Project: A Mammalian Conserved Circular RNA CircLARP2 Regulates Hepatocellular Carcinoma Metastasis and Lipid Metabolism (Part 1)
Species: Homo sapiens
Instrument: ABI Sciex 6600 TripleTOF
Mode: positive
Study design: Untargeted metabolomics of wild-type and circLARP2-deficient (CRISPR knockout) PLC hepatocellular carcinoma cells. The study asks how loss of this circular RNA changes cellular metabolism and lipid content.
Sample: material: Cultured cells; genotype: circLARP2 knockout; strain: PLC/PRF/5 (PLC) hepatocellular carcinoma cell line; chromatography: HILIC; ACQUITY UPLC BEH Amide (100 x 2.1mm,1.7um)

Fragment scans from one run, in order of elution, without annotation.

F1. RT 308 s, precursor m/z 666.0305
186.9952  4; 256.0265  5; 268.9986  18; 277.9965  38; 324.0470  8; 325.0394  3; 338.0212  35; 360.0021  36; 420.0140  4; 433.0005  4; 442.0032  100; 502.0123  3; 524.0073  29; 606.0121  4

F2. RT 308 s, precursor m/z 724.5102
186.9933  24; 269.0078  100; 324.0470  16; 433.0005  39; 433.0121  24; 441.9973  31; 515.0168  31; 523.9912  24; 524.0170  31; 524.0363  24; 605.9844  24; 605.9948  24; 687.9991  24; 688.0397  39

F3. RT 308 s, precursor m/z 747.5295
268.9963  33; 278.0059  18; 324.0394  30; 338.0212  12; 350.9913  8; 360.0048  23; 433.0005  24; 442.0062  87; 488.0558  12; 502.0154  15; 515.0137  23; 524.0201  100; 570.0460  21; 606.0225  35

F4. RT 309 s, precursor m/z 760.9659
186.9952  3; 268.9963  72; 351.0019  8; 433.0063  100; 515.0041  58

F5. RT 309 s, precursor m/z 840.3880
104.9908  6; 186.9818  12; 186.9971  12; 268.9963  98; 347.9913  6; 350.9940  30; 351.0124  6; 351.0203  6; 433.0151  100; 514.9945  42; 596.9998  18; 597.0342  12; 615.9949  12; 698.0130  12

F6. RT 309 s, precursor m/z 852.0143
187.0010  5; 268.9940  7; 351.0045  5; 432.9975  7; 442.0003  48; 448.9702  7; 514.9818  10; 515.0104  7; 515.0264  7; 524.0073  96; 606.0052  100; 688.0360  49; 769.9951  13; 770.0419  12

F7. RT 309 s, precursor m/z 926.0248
268.9963  23; 351.0098  4; 433.0092  48; 434.0128  33; 515.0104  100; 516.0123  95; 597.0135  41; 598.0097  50; 679.0131  17; 680.0278  37; 761.0140  6; 762.0106  16; 843.0101  5; 844.0141  7

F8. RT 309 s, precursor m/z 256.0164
84.9615  13; 104.9822  3; 104.9952  22; 112.9563  18; 174.0102  100; 195.9960  54

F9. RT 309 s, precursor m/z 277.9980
84.9589  13; 112.9623  40; 196.0000  100

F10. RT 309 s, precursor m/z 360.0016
104.9908  6; 112.9593  6; 195.9901  100; 277.9965  6

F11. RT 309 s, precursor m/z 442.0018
174.0176  9; 195.9941  100; 277.9965  42

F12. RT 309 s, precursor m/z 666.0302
256.0153  4; 269.0009  12; 277.9965  34; 338.0212  34; 359.9994  44; 420.0284  4; 433.0121  3; 442.0032  100; 502.0375  3; 524.0105  29

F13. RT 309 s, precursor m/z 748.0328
269.0032  7; 278.0035  7; 338.0135  10; 359.9994  13; 420.0198  6; 433.0092  3; 442.0032  69; 502.0186  11; 524.0073  100; 606.0156  29; 687.9918  3

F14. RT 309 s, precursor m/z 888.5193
268.9917  100; 351.0019  15; 433.0180  46; 515.0041  62; 515.0424  25; 523.9880  32; 524.0201  26; 605.9879  20; 606.0398  26; 687.9771  20; 688.0250  43; 770.0068  26; 851.9977  26; 852.0223  35

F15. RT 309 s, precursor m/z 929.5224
268.9986  63; 350.9992  16; 432.9946  69; 442.0062  16; 515.0073  100; 515.0359  33; 596.9861  26; 597.0273  21; 605.9879  16; 606.0259  35; 688.0065  42; 688.0360  26; 770.0497  35; 852.0306  31

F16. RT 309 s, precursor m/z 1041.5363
268.9963  23; 432.9946  57; 515.0073  100; 597.0308  40; 679.0204  46; 688.0029  23; 761.0101  35; 770.0224  17; 770.0614  13; 843.0305  36; 852.0223  32; 925.0587  13; 934.0214  41; 1016.0212  34

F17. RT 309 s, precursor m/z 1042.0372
269.0032  33; 432.9946  57; 514.9977  100; 516.0027  44; 597.0135  61; 679.0131  54; 688.0176  33; 843.0020  61; 852.0182  47; 853.0235  33; 933.9871  33; 934.0214  60; 1016.0436  35; 1017.0786  34

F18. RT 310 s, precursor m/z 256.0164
84.9653  7; 104.9864  9; 112.9503  11; 174.0119  100; 195.9978  31

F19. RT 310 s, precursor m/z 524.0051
195.9978  19; 278.0010  100; 360.0045  14

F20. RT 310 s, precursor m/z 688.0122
195.9998  4; 277.9986  31; 359.9991  51; 442.0029  100; 524.0133  30; 606.0116  3

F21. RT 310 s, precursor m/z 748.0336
268.9915  9; 278.0010  8; 338.0183  11; 360.0018  14; 420.0252  7; 433.0089  5; 442.0058  75; 502.0213  10; 524.0101  100; 606.0082  37

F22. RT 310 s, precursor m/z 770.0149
268.9937  3; 277.9963  10; 359.9965  20; 442.0088  79; 524.0037  100; 606.0082  36; 688.0281  4

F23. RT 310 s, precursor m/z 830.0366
268.9961  6; 360.0045  5; 432.9943  4; 442.0029  26; 502.0213  13; 514.9973  3; 524.0068  56; 584.0269  4; 606.0151  100; 688.0096  27; 770.0296  6

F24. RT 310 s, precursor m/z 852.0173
359.9911  6; 442.0176  28; 524.0133  74; 606.0116  100; 688.0060  36; 770.0296  10

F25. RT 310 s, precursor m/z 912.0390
433.0030  3; 441.9970  5; 524.0068  23; 584.0405  5; 606.0082  35; 688.0096  100; 770.0179  20; 852.0093  11

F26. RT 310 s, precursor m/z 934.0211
269.0099  3; 442.0029  11; 515.0260  3; 524.0068  30; 606.0116  100; 688.0134  87; 770.0374  46; 852.0298  13

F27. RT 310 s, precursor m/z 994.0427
433.0001  4; 514.9973  4; 523.9940  6; 606.0151  32; 666.0466  4; 687.9986  33; 770.0179  100; 852.0258  35; 934.0336  22

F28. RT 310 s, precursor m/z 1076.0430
515.0260  4; 524.0037  4; 606.0047  5; 687.9986  25; 770.0218  20; 852.0298  100; 934.0250  32; 1016.0517  34

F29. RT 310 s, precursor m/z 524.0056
195.9919  34; 277.9986  100; 360.0018  23; 441.9999  3

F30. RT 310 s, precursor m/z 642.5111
104.9907  73; 104.9994  15; 186.9912  44; 195.9919  15; 268.9868  100; 269.0030  58; 277.9940  58; 360.0125  29; 441.9763  44; 441.9881  44; 442.0147  73; 523.9940  44; 524.0133  58; 605.9978  29

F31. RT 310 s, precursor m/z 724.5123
104.9907  31; 186.9816  21; 186.9931  66; 187.0066  21; 268.9937  100; 277.9822  21; 351.0042  31; 360.0018  21; 433.0060  70; 442.0058  52; 515.0228  31; 524.0068  83; 606.0047  52; 687.9986  31

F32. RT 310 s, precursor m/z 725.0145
104.9893  39; 186.9874  26; 187.0143  26; 269.0053  100; 270.0019  26; 278.0033  26; 432.9884  26; 433.0089  26; 441.9851  39; 441.9940  26; 515.0005  26; 524.0165  52; 606.0151  39; 606.0393  39

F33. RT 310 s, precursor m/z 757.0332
268.9984  100; 350.9963  38; 433.0118  56; 441.9970  28; 450.9849  28; 450.9998  38; 451.0207  49; 514.9909  47; 515.0196  47; 516.0247  28; 524.0133  38; 533.0005  82; 533.0394  37; 615.0565  37

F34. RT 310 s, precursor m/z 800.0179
186.9893  18; 268.9799  36; 268.9984  72; 338.0364  18; 360.0045  18; 412.0258  18; 433.0118  36; 441.9970  18; 494.0341  100; 494.0653  36; 515.0068  36; 515.0419  18; 576.0366  36; 606.0427  36

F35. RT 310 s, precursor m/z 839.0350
186.9912  34; 268.9984  89; 433.0118  81; 510.9870  34; 515.0100  68; 515.0228  46; 515.0451  34; 516.0214  34; 533.0005  34; 533.0135  34; 606.0082  46; 615.0112  100; 697.0067  73; 697.0549  65

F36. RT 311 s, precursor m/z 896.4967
186.9874  37; 269.0007  100; 269.9972  37; 350.9963  25; 433.0206  75; 434.0124  37; 434.0300  37; 515.0132  67; 596.9993  37; 620.9673  37; 703.9838  37; 784.9659  50; 866.9678  50; 866.9802  50

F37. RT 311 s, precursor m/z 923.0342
186.9970  17; 268.9822  34; 269.0030  100; 269.0122  17; 351.0068  51; 432.9884  34; 433.0264  51; 514.9750  34; 515.0068  68; 515.0260  17; 523.9940  17; 594.9239  17; 594.9479  17; 597.0508  17

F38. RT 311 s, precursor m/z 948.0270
187.0008  18; 268.9984  56; 433.0089  63; 515.0068  100; 515.0260  36; 597.0028  27; 597.0405  22; 605.9839  13; 606.0186  13; 606.0358  13; 678.9979  22; 761.0211  18; 852.0176  18; 934.0035  22

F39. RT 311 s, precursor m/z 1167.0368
268.9937  16; 432.9972  22; 515.0005  100; 597.0028  22; 679.0455  22; 761.0560  27; 842.9972  22; 843.0298  31; 843.0461  22; 943.0179  27; 1006.9792  22; 1007.0416  22; 1107.0171  41; 1107.0546  27

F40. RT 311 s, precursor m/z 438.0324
162.0177  7; 162.0285  3; 174.0138  3; 192.0266  100; 214.0048  7; 214.0172  3; 265.9923  3; 266.0107  3; 274.0207  10; 274.0392  18; 274.0509  3

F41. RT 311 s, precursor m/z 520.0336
104.9908  8; 162.0177  4; 174.0083  4; 184.0037  4; 186.9970  12; 192.0266  100; 214.0089  12; 214.0172  4; 265.9900  4; 266.0084  8; 269.0077  12; 274.0253  98; 356.0216  12; 430.0141  8

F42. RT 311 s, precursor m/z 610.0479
104.9893  38; 128.9586  19; 186.9932  100; 268.9985  38; 270.0135  19; 271.0050  19; 278.0034  19; 282.0220  19; 282.0362  38; 292.9434  19; 292.9698  48; 293.9713  19; 364.0419  38; 456.9672  29

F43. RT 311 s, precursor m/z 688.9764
195.9920  8; 268.9800  8; 269.0054  12; 277.9894  28; 278.9977  12; 360.0046  38; 361.0078  35; 361.0238  12; 442.0119  45; 443.0110  100; 523.9942  17; 524.0167  21; 524.9758  21; 525.0240  28

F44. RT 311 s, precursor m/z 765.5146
186.9932  36; 269.0031  100; 356.0190  36; 356.0349  50; 432.9973  48; 438.0561  29; 442.0149  29; 515.0198  29; 520.0195  36; 520.0419  29; 524.0200  48; 541.9989  36; 606.0291  55; 688.0062  48

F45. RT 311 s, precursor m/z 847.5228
186.9913  25; 268.9938  82; 432.9973  100; 515.0103  64; 520.0355  19; 524.0038  19; 542.0120  19; 602.0436  32; 605.9911  32; 688.0173  32; 688.0505  38; 769.9831  32; 770.0220  25; 770.0845  25

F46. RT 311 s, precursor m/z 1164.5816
432.9915  65; 433.0178  59; 515.0038  100; 597.0030  79; 678.9908  74; 679.0274  79; 760.9904  53; 842.9852  63; 843.0261  99; 925.0070  80; 925.0540  67; 934.0296  56; 1016.0342  59; 1098.0309  55

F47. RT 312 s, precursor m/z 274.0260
62.9817  11; 144.0121  23; 162.0142  100; 162.0285  23; 192.0266  56

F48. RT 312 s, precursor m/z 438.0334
162.0052  6; 192.0188  100; 214.0048  6; 274.0207  15; 274.0416  9

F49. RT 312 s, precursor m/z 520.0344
162.0052  4; 186.9932  4; 192.0227  100; 214.0089  6; 265.9946  4; 269.0031  4; 274.0253  80; 296.0010  9; 296.0179  4; 296.0324  4; 347.9806  4; 348.0173  4; 356.0243  9

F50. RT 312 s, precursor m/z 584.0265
104.9908  7; 174.0138  7; 186.9894  9; 195.9920  13; 256.0174  22; 269.0008  29; 277.9917  100; 324.0418  5; 338.0237  67; 359.9992  78; 420.0081  7; 420.0599  4; 442.0119  58

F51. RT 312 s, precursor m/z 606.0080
186.9836  6; 186.9951  6; 196.0038  12; 269.0008  12; 277.9987  100; 360.0126  65; 433.0237  6; 442.0089  41

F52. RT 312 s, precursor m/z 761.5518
104.9908  5; 186.9951  12; 268.9985  100; 270.0020  8; 351.0096  7; 433.0061  54; 434.0126  12; 515.0038  32; 516.0121  9; 597.0030  3

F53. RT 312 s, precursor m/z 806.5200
104.9908  16; 186.9951  8; 269.0008  100; 433.0061  39; 433.0383  16; 434.0155  16; 514.9783  16; 515.0007  24; 516.0089  39; 516.0248  16; 524.0167  16; 606.0049  24; 688.0173  24; 770.0143  16

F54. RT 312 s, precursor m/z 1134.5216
268.9869  23; 432.9973  46; 514.9815  46; 515.0198  35; 597.0030  46; 597.0236  35; 597.0442  23; 678.9944  35; 679.0274  46; 679.0714  23; 761.0292  77; 843.0383  100; 924.9985  57; 1007.0464  57

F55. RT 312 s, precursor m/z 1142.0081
432.9886  33; 515.0038  100; 597.0030  43; 597.0477  33; 679.0274  44; 760.9827  33; 761.0214  33; 761.0524  26; 843.0302  57; 925.0027  33; 948.9914  35; 1030.9775  53; 1031.0497  26; 1112.9727  51

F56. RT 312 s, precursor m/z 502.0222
104.9878  5; 174.0099  33; 186.9949  14; 195.9977  27; 256.0081  22; 268.9866  5; 278.0008  100; 338.0233  10; 359.9855  7

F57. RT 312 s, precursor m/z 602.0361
186.9987  7; 192.0244  36; 214.0066  10; 265.9943  7; 268.9889  7; 269.0005  7; 274.0296  92; 295.9934  10; 296.0224  7; 347.9881  7; 356.0239  100; 378.0185  7; 429.9932  10; 438.0291  10

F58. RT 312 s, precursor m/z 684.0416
192.0264  14; 269.0027  14; 274.0320  42; 296.0103  10; 356.0292  100; 377.9939  10; 430.0019  10; 433.0085  10; 438.0232  19; 459.9996  19; 460.0207  14; 520.0189  14; 520.0381  24; 542.0179  14

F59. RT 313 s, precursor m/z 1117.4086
269.0005  40; 433.0056  53; 515.0001  100; 516.0019  25; 597.0092  27; 679.0120  44; 761.0244  26; 843.0087  43; 843.9923  29; 844.0291  33; 924.9974  25; 1007.0453  26; 1008.0311  22; 1090.0537  26

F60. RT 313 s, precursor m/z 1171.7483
268.9981  15; 432.9968  17; 515.0096  49; 597.0092  22; 679.0120  34; 680.0193  20; 760.9973  27; 762.0287  17; 843.0251  85; 844.0291  100; 925.0230  31; 926.0234  38; 1007.0319  41; 1008.0400  74
